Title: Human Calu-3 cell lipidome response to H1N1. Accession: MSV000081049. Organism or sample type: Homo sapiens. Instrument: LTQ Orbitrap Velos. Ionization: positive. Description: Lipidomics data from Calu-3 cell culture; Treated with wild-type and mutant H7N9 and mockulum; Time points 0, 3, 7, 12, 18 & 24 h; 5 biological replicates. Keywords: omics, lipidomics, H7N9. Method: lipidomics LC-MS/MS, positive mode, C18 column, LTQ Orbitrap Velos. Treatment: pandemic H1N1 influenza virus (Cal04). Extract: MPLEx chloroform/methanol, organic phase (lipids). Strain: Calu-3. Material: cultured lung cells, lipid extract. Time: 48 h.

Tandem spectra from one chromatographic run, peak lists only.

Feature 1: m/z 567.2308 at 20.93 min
549.157 -> 100, 509.409 -> 80, 507.324 -> 49, 550.335 -> 38, 510.275 -> 29, 184.098 -> 24, 532.493 -> 21, 506.400 -> 19, 429.522 -> 17, 531.059 -> 15, 524.578 -> 15, 346.854 -> 14, 551.255 -> 14, 508.528 -> 14.

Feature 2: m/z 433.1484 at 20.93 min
433.148 -> 100, 244.994 -> 11, 377.087 -> 10, 98.983 -> 6, 321.024 -> 6, 147.115 -> 5, 279.111 -> 3, 215.140 -> 3, 223.049 -> 2, 271.202 -> 2, 210.947 -> 2, 208.950 -> 1, 189.161 -> 1, 159.078 -> 1.

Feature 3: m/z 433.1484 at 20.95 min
377.061 -> 100, 433.151 -> 71, 335.173 -> 54, 320.966 -> 42, 279.077 -> 30, 244.939 -> 11, 215.139 -> 10, 322.898 -> 9, 222.989 -> 8, 271.169 -> 5.

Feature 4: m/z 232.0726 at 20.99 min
214.165 -> 100, 215.120 -> 14, 204.127 -> 13, 153.037 -> 12, 213.134 -> 11, 230.086 -> 8, 174.078 -> 8, 155.090 -> 7, 178.201 -> 6.

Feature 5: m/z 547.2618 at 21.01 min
529.390 -> 100, 491.272 -> 100, 530.446 -> 73, 490.300 -> 39, 487.267 -> 18, 503.211 -> 16, 538.866 -> 8, 489.265 -> 6, 504.176 -> 6, 506.017 -> 6, 499.444 -> 6, 505.135 -> 6, 269.308 -> 6, 488.441 -> 6.

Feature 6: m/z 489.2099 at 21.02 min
377.086 -> 100, 321.024 -> 65, 489.209 -> 40, 433.148 -> 23, 147.018 -> 16, 165.029 -> 5, 117.008 -> 4.

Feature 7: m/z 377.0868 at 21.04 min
321.024 -> 100, 377.087 -> 96, 147.019 -> 44, 165.029 -> 15, 223.049 -> 12, 241.059 -> 9, 175.013 -> 8, 117.009 -> 5.

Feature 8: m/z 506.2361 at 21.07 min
489.188 -> 100, 365.224 -> 25, 488.362 -> 15, 433.098 -> 12.

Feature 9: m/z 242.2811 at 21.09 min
224.245 -> 100, 225.210 -> 76, 182.103 -> 23, 128.132 -> 21, 177.194 -> 19, 170.993 -> 16, 156.095 -> 15, 186.221 -> 14, 201.215 -> 11, 195.187 -> 10, 188.135 -> 8, 127.048 -> 7, 200.109 -> 5, 210.043 -> 5.

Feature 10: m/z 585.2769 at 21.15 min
567.383 -> 100, 568.427 -> 35, 575.950 -> 29, 525.239 -> 20, 371.172 -> 11, 566.533 -> 8, 527.425 -> 7, 500.279 -> 7, 385.316 -> 6, 549.400 -> 6, 541.307 -> 6, 481.292 -> 5, 486.289 -> 5, 542.312 -> 5.

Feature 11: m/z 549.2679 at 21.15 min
462.260 -> 100, 184.070 -> 86, 461.258 -> 66, 207.995 -> 52, 444.249 -> 33, 342.304 -> 26, 341.301 -> 24, 443.248 -> 12, 185.074 -> 11, 434.153 -> 10, 377.078 -> 9, 289.326 -> 7, 269.836 -> 6, 105.102 -> 6.

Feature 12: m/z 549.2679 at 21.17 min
531.287 -> 100, 444.311 -> 63, 443.330 -> 50, 462.320 -> 50, 530.573 -> 40, 540.907 -> 34, 434.157 -> 28, 493.246 -> 22, 433.082 -> 19, 184.032 -> 15, 532.268 -> 14, 489.029 -> 14, 461.270 -> 14, 207.894 -> 12.

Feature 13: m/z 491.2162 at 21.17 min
491.213 -> 100, 435.153 -> 96, 379.091 -> 90, 378.089 -> 50, 323.030 -> 34, 434.150 -> 30, 117.008 -> 30, 322.027 -> 29, 321.025 -> 16, 377.087 -> 14, 147.019 -> 13, 349.082 -> 10, 118.012 -> 8, 348.079 -> 7.

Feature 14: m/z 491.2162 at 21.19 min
435.165 -> 100, 434.144 -> 23, 379.129 -> 11, 377.982 -> 11, 475.091 -> 10, 473.159 -> 7, 433.333 -> 5.

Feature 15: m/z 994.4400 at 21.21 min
976.800 -> 100, 976.010 -> 54, 852.382 -> 48, 932.869 -> 47, 950.866 -> 44, 906.606 -> 42, 977.689 -> 41, 933.474 -> 41, 908.956 -> 39, 730.233 -> 36, 820.783 -> 35, 907.807 -> 35, 909.559 -> 32, 963.859 -> 32.

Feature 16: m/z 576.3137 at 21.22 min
119.084 -> 100, 433.147 -> 70, 184.071 -> 63, 377.085 -> 42, 263.124 -> 16, 133.063 -> 12, 233.186 -> 9, 95.085 -> 9, 133.084 -> 9, 277.211 -> 6, 109.100 -> 6, 495.072 -> 6, 419.854 -> 5, 206.870 -> 5.

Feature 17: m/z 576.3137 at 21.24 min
433.174 -> 100, 531.300 -> 62, 559.338 -> 45, 558.151 -> 16, 183.949 -> 10, 518.363 -> 9, 567.131 -> 7, 517.387 -> 7, 516.196 -> 5, 541.416 -> 5.

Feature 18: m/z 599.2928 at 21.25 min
219.171 -> 100, 163.109 -> 68, 107.048 -> 13, 133.083 -> 8, 470.225 -> 7, 211.833 -> 7, 350.100 -> 7, 538.968 -> 7, 140.861 -> 7, 578.139 -> 7, 403.941 -> 6.

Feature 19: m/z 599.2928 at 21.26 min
581.416 -> 100, 470.355 -> 96, 526.446 -> 60, 582.490 -> 51, 543.138 -> 41, 514.219 -> 32, 590.881 -> 28, 525.804 -> 28, 555.180 -> 22, 510.021 -> 22, 564.250 -> 21, 536.396 -> 17, 539.369 -> 16, 541.197 -> 15.

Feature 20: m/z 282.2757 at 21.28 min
264.291 -> 100, 252.311 -> 45, 265.210 -> 42, 211.194 -> 11, 137.134 -> 10, 149.059 -> 8, 226.250 -> 8, 253.979 -> 7, 247.185 -> 7, 197.018 -> 5.

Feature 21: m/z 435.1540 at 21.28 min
435.153 -> 100, 98.983 -> 12, 379.091 -> 11, 246.998 -> 8, 224.975 -> 7, 244.994 -> 6, 245.997 -> 5, 147.115 -> 5, 323.029 -> 5, 148.118 -> 3, 378.089 -> 3, 322.028 -> 3, 210.947 -> 3, 149.121 -> 2.

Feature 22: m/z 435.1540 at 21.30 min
379.070 -> 100, 322.922 -> 52, 378.050 -> 30, 337.180 -> 24, 320.932 -> 18, 417.316 -> 12, 228.985 -> 12, 335.166 -> 11, 324.900 -> 10, 322.021 -> 9, 281.120 -> 7, 215.088 -> 5, 279.114 -> 4.

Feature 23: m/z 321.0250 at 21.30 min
147.019 -> 100, 321.024 -> 42, 165.029 -> 32, 175.013 -> 24, 241.059 -> 11, 223.049 -> 8.

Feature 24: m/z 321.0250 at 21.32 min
146.939 -> 100, 241.093 -> 37, 303.180 -> 16, 175.032 -> 15, 223.033 -> 14, 254.947 -> 13, 210.886 -> 6, 165.051 -> 5, 239.152 -> 5.

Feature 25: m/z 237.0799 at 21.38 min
195.033 -> 100, 116.966 -> 54, 237.080 -> 13, 134.977 -> 8.

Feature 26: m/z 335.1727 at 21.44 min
279.111 -> 100, 243.126 -> 88, 317.263 -> 53, 271.244 -> 50, 277.089 -> 29, 215.199 -> 25, 223.050 -> 25, 281.124 -> 17, 231.045 -> 12, 289.232 -> 12, 275.211 -> 12, 213.150 -> 11, 251.236 -> 11, 235.257 -> 10.

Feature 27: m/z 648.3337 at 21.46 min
630.383 -> 100, 160.033 -> 56, 184.011 -> 52, 592.263 -> 31, 142.072 -> 21, 601.159 -> 17, 631.535 -> 16, 588.198 -> 13, 591.042 -> 13, 563.088 -> 7, 503.289 -> 5, 529.671 -> 5, 341.173 -> 5, 564.269 -> 5.

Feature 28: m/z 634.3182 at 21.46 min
184.070 -> 100, 128.105 -> 67, 146.115 -> 33, 133.084 -> 29, 291.227 -> 21, 95.084 -> 12, 247.202 -> 11, 578.120 -> 11, 165.088 -> 11, 109.100 -> 8, 495.066 -> 8, 121.064 -> 8, 135.115 -> 7, 123.114 -> 6.

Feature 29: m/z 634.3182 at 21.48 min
617.461 -> 100, 616.332 -> 66, 578.157 -> 15, 146.046 -> 13, 184.017 -> 8, 599.552 -> 7, 590.225 -> 5, 576.535 -> 5, 573.858 -> 5.

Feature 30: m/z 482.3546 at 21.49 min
104.106 -> 100, 482.352 -> 46, 184.070 -> 19, 124.998 -> 4.

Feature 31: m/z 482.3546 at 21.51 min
465.408 -> 100, 104.108 -> 50, 464.465 -> 5.

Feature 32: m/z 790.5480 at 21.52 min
605.592 -> 100, 591.529 -> 7, 773.666 -> 7, 772.619 -> 7, 781.784 -> 5, 184.040 -> 5, 730.312 -> 5, 731.465 -> 4, 603.625 -> 4.

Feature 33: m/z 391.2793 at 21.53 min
149.021 -> 100, 148.988 -> 11, 166.998 -> 10, 167.031 -> 6.

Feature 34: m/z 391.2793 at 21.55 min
279.090 -> 100, 148.934 -> 47, 167.001 -> 20, 113.086 -> 16, 373.264 -> 16, 261.163 -> 10, 331.221 -> 5.

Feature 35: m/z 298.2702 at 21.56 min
88.064 -> 100, 280.324 -> 24, 211.185 -> 17, 281.199 -> 16, 263.238 -> 10, 158.160 -> 4.

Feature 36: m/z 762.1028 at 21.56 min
198.109 -> 100, 184.070 -> 41, 170.115 -> 36, 647.039 -> 10, 185.074 -> 6, 133.084 -> 5.

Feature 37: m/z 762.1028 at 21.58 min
744.619 -> 100, 198.009 -> 59, 577.594 -> 35, 745.592 -> 29, 183.987 -> 23, 170.021 -> 9, 743.596 -> 8, 675.106 -> 8, 548.365 -> 6.

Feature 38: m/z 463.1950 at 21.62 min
257.030 -> 100, 463.193 -> 61, 193.059 -> 41, 163.049 -> 16, 177.065 -> 9, 179.044 -> 9, 211.070 -> 7, 161.034 -> 6, 197.054 -> 4.

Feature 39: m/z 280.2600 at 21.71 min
263.170 -> 100, 245.140 -> 44.

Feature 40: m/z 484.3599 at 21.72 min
484.359 -> 100, 104.106 -> 99, 105.109 -> 35, 184.070 -> 10, 185.074 -> 4.

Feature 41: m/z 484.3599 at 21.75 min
104.072 -> 100, 105.069 -> 37, 467.447 -> 25, 466.442 -> 22, 424.191 -> 10, 106.060 -> 10, 425.323 -> 8, 421.202 -> 5, 475.196 -> 4.

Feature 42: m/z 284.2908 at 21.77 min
266.272 -> 100, 254.308 -> 31, 267.263 -> 28, 252.285 -> 20, 226.239 -> 20, 239.153 -> 12, 257.165 -> 10, 206.194 -> 9, 199.960 -> 8, 153.159 -> 7, 223.256 -> 7, 225.169 -> 6, 263.194 -> 6, 202.970 -> 5.

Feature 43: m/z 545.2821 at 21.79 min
487.240 -> 100, 527.508 -> 28, 485.157 -> 13, 283.215 -> 12, 528.411 -> 7, 486.292 -> 7, 353.302 -> 6, 490.486 -> 6, 510.302 -> 5, 509.289 -> 4, 297.231 -> 4, 471.319 -> 4.

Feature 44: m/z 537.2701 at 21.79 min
193.098 -> 100, 105.032 -> 15, 295.144 -> 15, 117.068 -> 10, 217.098 -> 7, 115.053 -> 6, 167.083 -> 6, 91.053 -> 5, 219.114 -> 5.

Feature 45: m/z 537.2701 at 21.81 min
399.163 -> 100, 295.092 -> 42, 520.228 -> 20, 193.020 -> 18, 519.259 -> 18, 313.095 -> 17, 297.101 -> 15, 417.249 -> 13, 321.119 -> 13, 167.024 -> 6, 309.177 -> 6, 504.110 -> 6, 222.995 -> 5, 311.218 -> 4.

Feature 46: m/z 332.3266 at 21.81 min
332.327 -> 100, 240.265 -> 25, 91.053 -> 15, 119.084 -> 13, 290.243 -> 3, 212.234 -> 3, 248.197 -> 2.

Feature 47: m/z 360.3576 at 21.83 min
360.357 -> 100, 119.084 -> 43, 240.265 -> 16, 136.110 -> 10, 91.053 -> 4, 268.296 -> 3.

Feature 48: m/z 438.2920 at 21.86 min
266.280 -> 100, 284.291 -> 41, 438.292 -> 19, 420.282 -> 18, 364.256 -> 12.

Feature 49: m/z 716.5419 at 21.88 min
133.084 -> 100, 177.109 -> 27, 184.070 -> 18, 117.089 -> 14, 97.100 -> 6, 131.068 -> 5.

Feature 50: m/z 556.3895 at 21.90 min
104.106 -> 100, 556.388 -> 49, 184.070 -> 21.

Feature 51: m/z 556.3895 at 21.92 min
539.407 -> 100, 538.371 -> 47, 415.426 -> 43, 547.569 -> 35, 229.180 -> 19, 496.110 -> 18, 283.307 -> 18, 498.378 -> 17, 371.239 -> 16, 548.430 -> 14, 521.335 -> 11, 497.483 -> 10, 494.222 -> 8, 469.444 -> 8.

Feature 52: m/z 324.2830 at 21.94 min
324.283 -> 100, 222.973 -> 27, 264.983 -> 25, 268.166 -> 21, 306.294 -> 16, 212.104 -> 13, 264.000 -> 9, 305.292 -> 8, 105.032 -> 4, 306.164 -> 3, 149.126 -> 2, 115.839 -> 2, 223.242 -> 2, 262.898 -> 2.

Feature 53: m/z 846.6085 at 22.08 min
661.725 -> 100, 828.682 -> 29, 829.639 -> 19, 787.365 -> 12, 684.308 -> 12, 710.559 -> 11, 786.321 -> 9, 562.207 -> 9, 814.676 -> 8, 659.623 -> 8, 762.057 -> 7, 788.523 -> 7, 759.463 -> 7, 772.450 -> 7.

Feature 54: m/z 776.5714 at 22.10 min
591.689 -> 100, 758.303 -> 26, 759.889 -> 18, 184.037 -> 15, 758.918 -> 14, 617.617 -> 9, 421.262 -> 8, 740.589 -> 8, 653.870 -> 7, 504.288 -> 6, 537.140 -> 6, 715.009 -> 5, 695.538 -> 5, 640.423 -> 5.

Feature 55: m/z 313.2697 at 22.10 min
313.271 -> 100, 105.032 -> 73, 255.886 -> 49, 91.053 -> 44, 193.098 -> 39, 95.084 -> 39, 111.042 -> 34, 183.099 -> 30, 109.100 -> 29, 129.053 -> 23, 271.165 -> 18, 149.021 -> 16, 123.115 -> 16, 101.059 -> 15.

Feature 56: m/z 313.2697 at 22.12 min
85.093 -> 100, 295.184 -> 56, 283.274 -> 49, 211.145 -> 48, 204.988 -> 30, 253.276 -> 21, 201.086 -> 17, 239.050 -> 15, 183.185 -> 13, 271.184 -> 12, 193.099 -> 12, 296.313 -> 11, 267.265 -> 11, 229.291 -> 11.

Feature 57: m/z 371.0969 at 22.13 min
285.006 -> 100, 195.033 -> 71, 355.065 -> 62, 116.966 -> 16, 266.995 -> 15, 299.057 -> 6, 268.946 -> 6, 281.048 -> 5, 310.992 -> 5, 149.043 -> 4, 268.973 -> 4.

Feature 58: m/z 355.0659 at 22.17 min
266.978 -> 100, 337.327 -> 7, 338.985 -> 7, 285.071 -> 4, 336.387 -> 4.

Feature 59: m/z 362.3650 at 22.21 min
362.364 -> 100, 119.084 -> 79, 120.087 -> 72, 241.268 -> 22, 121.091 -> 15, 242.271 -> 12, 240.265 -> 7, 243.284 -> 4.

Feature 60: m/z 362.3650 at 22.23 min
241.283 -> 100, 242.257 -> 86, 119.055 -> 51, 120.102 -> 46, 240.265 -> 21, 121.077 -> 18, 344.265 -> 6, 326.221 -> 5, 345.132 -> 5, 317.339 -> 5.

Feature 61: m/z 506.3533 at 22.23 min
506.353 -> 100, 104.106 -> 29, 240.096 -> 12, 184.070 -> 11, 181.023 -> 8, 365.300 -> 4, 124.998 -> 3, 447.268 -> 1.

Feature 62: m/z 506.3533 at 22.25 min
365.301 -> 100, 488.335 -> 35, 240.027 -> 21, 489.317 -> 14, 180.930 -> 13, 447.414 -> 7, 446.343 -> 4.

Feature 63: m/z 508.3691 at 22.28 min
104.062 -> 100, 367.365 -> 67, 421.363 -> 53, 490.337 -> 46, 448.314 -> 27, 491.353 -> 18, 449.364 -> 17, 184.065 -> 10, 499.454 -> 8, 450.233 -> 8, 325.377 -> 8, 476.392 -> 6, 240.163 -> 6, 447.176 -> 5.

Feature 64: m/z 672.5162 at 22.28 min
133.084 -> 100, 177.109 -> 26, 117.089 -> 11, 489.348 -> 6, 97.100 -> 5, 111.115 -> 4.

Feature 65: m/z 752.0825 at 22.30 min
143.068 -> 100, 115.074 -> 51, 171.063 -> 20, 184.071 -> 18, 663.381 -> 8, 647.043 -> 7, 125.058 -> 5.

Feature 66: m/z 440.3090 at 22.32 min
268.287 -> 100, 266.280 -> 68, 286.297 -> 47, 267.284 -> 39, 422.287 -> 34, 284.291 -> 23, 366.262 -> 18, 285.294 -> 17, 128.069 -> 8, 365.259 -> 4.

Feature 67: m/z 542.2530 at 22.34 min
97.100 -> 100, 283.259 -> 76, 177.006 -> 63, 111.115 -> 61, 185.114 -> 34, 215.124 -> 29, 95.048 -> 25, 429.081 -> 25, 125.130 -> 19, 187.001 -> 18, 179.004 -> 12, 95.084 -> 10, 463.123 -> 9, 430.087 -> 9.

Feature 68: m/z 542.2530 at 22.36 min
367.205 -> 100, 525.299 -> 72, 209.178 -> 43, 524.603 -> 24, 283.204 -> 21, 297.166 -> 17, 311.184 -> 15, 542.255 -> 12, 269.118 -> 8, 525.969 -> 5, 153.141 -> 5, 482.218 -> 4, 325.236 -> 4.

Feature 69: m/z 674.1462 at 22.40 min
128.069 -> 100, 210.145 -> 58, 100.074 -> 18, 547.047 -> 15, 133.084 -> 11, 182.151 -> 10, 100.111 -> 5.

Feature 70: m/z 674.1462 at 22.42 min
656.504 -> 100, 210.058 -> 60, 657.506 -> 15, 614.362 -> 5, 655.493 -> 5, 615.478 -> 4.

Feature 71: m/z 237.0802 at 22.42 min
195.033 -> 100, 116.966 -> 55, 237.077 -> 28, 134.977 -> 9.

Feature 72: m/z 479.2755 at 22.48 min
461.308 -> 100, 462.404 -> 42, 273.038 -> 36, 422.276 -> 24, 421.245 -> 22, 447.304 -> 22, 419.270 -> 20, 403.458 -> 20, 418.308 -> 20, 436.305 -> 19, 420.207 -> 19, 240.105 -> 19, 401.187 -> 18, 104.065 -> 18.

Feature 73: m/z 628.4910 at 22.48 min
133.084 -> 100, 177.109 -> 17, 117.089 -> 12, 97.100 -> 6.

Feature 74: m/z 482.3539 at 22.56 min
104.106 -> 100, 482.353 -> 30, 184.070 -> 20, 124.998 -> 5.

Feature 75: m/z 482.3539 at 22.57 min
104.053 -> 100, 421.221 -> 44, 465.326 -> 29, 464.244 -> 15, 439.303 -> 11, 184.067 -> 5, 422.108 -> 5, 473.868 -> 4.

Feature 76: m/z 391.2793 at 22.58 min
279.105 -> 100, 148.961 -> 87, 113.131 -> 29, 166.938 -> 23, 261.034 -> 23, 373.335 -> 19, 391.283 -> 6.

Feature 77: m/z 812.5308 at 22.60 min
725.547 -> 100, 605.609 -> 80, 207.977 -> 74, 627.606 -> 47, 714.725 -> 32, 795.244 -> 9, 752.569 -> 7, 726.425 -> 6, 794.308 -> 5, 672.610 -> 5, 184.055 -> 5, 768.457 -> 4, 607.605 -> 4.

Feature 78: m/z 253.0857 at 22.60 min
108.925 -> 100, 116.966 -> 81, 229.920 -> 47, 168.981 -> 39, 95.084 -> 27, 109.100 -> 22, 132.961 -> 22, 195.033 -> 19, 138.991 -> 16, 123.115 -> 12, 150.953 -> 11, 126.935 -> 10, 98.983 -> 9, 140.988 -> 8.

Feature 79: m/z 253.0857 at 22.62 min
235.192 -> 100, 195.029 -> 98, 211.002 -> 81, 193.107 -> 61, 207.149 -> 18, 197.229 -> 15, 217.170 -> 14, 151.100 -> 8, 236.177 -> 8, 169.120 -> 7, 155.188 -> 6, 209.180 -> 6, 97.129 -> 6, 123.133 -> 5.

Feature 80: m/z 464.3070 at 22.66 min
292.295 -> 100, 310.306 -> 49, 464.305 -> 26, 446.296 -> 24, 390.271 -> 15, 155.008 -> 4.

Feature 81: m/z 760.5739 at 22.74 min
184.012 -> 100, 743.505 -> 24, 575.621 -> 19, 742.461 -> 14, 547.441 -> 11, 700.186 -> 5, 724.562 -> 5, 281.137 -> 4.

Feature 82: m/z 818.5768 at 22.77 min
184.070 -> 100, 133.084 -> 21, 731.487 -> 16, 292.740 -> 8, 666.845 -> 7, 415.375 -> 7, 374.401 -> 7, 388.275 -> 7, 128.955 -> 7, 553.441 -> 7, 383.890 -> 6, 677.797 -> 6, 307.962 -> 6, 218.215 -> 6.

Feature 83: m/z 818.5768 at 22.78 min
633.716 -> 100, 801.781 -> 57, 731.588 -> 38, 759.694 -> 20, 800.616 -> 16, 499.429 -> 15, 184.080 -> 13, 715.319 -> 13, 770.618 -> 12, 758.221 -> 10, 786.445 -> 9, 600.426 -> 9, 750.718 -> 8, 591.453 -> 8.

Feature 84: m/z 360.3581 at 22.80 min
360.357 -> 100, 119.084 -> 80, 240.265 -> 21, 242.280 -> 4.

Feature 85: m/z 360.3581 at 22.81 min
240.221 -> 100, 119.037 -> 51, 242.232 -> 23, 343.272 -> 5, 342.238 -> 5.

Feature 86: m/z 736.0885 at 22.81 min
127.074 -> 100, 673.055 -> 94, 184.070 -> 76, 109.063 -> 31, 99.043 -> 19, 155.068 -> 17, 99.079 -> 12, 185.074 -> 11, 617.031 -> 10, 173.078 -> 9.

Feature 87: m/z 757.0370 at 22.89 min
184.070 -> 100, 757.038 -> 28, 311.291 -> 24, 613.338 -> 16, 146.979 -> 14, 489.350 -> 14, 566.264 -> 12, 565.261 -> 11, 729.796 -> 5, 672.410 -> 5, 103.038 -> 4.

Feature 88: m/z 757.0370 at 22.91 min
697.483 -> 100, 672.513 -> 86, 738.628 -> 73, 698.599 -> 58, 713.095 -> 57, 739.524 -> 47, 311.360 -> 41, 696.396 -> 33, 671.218 -> 29, 566.234 -> 27, 721.403 -> 27, 551.255 -> 19, 740.517 -> 19, 393.404 -> 18.

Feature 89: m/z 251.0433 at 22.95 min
233.192 -> 100, 175.021 -> 33, 193.060 -> 13, 149.086 -> 11, 209.175 -> 11, 123.162 -> 9, 191.034 -> 5, 181.190 -> 5, 136.043 -> 5.

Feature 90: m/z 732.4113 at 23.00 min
191.140 -> 100, 184.070 -> 71, 223.129 -> 20, 135.078 -> 16, 149.094 -> 9, 165.088 -> 8, 181.119 -> 8, 163.146 -> 6.

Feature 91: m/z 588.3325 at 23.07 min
588.332 -> 100, 370.169 -> 52, 152.005 -> 29, 219.171 -> 24, 241.153 -> 8.
